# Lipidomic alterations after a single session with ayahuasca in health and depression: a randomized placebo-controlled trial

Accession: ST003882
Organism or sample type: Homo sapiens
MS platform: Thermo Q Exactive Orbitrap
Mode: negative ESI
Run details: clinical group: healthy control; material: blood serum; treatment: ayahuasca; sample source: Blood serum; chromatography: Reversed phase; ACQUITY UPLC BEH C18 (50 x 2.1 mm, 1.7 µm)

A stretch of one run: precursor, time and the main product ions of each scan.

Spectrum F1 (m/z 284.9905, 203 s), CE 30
strong (>30%): 232.9246 283.2643 201.0254 59.0138
medium (5-30%): 202.9874 202.0271 203.0226 174.9925 214.9138 217.0030

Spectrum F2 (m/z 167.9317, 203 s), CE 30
strong (>30%): 82.9542 61.9883
medium (5-30%): 84.9512 125.0971
weak (<5%): 149.0094 76.9700

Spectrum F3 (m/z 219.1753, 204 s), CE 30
strong (>30%): 59.0138 219.1753 174.9924
medium (5-30%): 217.0028 175.9958 60.0171 178.9854
weak (<5%): 61.9883

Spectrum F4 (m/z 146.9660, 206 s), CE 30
strong (>30%): 61.9883

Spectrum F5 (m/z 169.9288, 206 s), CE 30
strong (>30%): 61.9883 82.9542 84.9512
medium (5-30%): 125.0972

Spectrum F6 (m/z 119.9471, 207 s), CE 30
strong (>30%): 61.9883
medium (5-30%): 59.0138 93.0346

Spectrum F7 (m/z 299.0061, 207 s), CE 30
strong (>30%): 217.0028 59.0138
medium (5-30%): 174.9924 218.0063

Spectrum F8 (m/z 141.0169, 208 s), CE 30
strong (>30%): 59.0138

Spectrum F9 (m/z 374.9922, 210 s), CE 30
strong (>30%): 217.0029
medium (5-30%): 59.0138 174.9924 61.9883 218.0064
weak (<5%): 314.8743

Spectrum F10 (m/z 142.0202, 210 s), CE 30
strong (>30%): 59.0138

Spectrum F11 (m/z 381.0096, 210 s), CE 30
strong (>30%): 217.0029
medium (5-30%): 61.9883 59.0138 174.9926 218.0065 338.9919
weak (<5%): 336.9940

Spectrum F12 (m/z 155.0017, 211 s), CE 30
strong (>30%): 59.0138
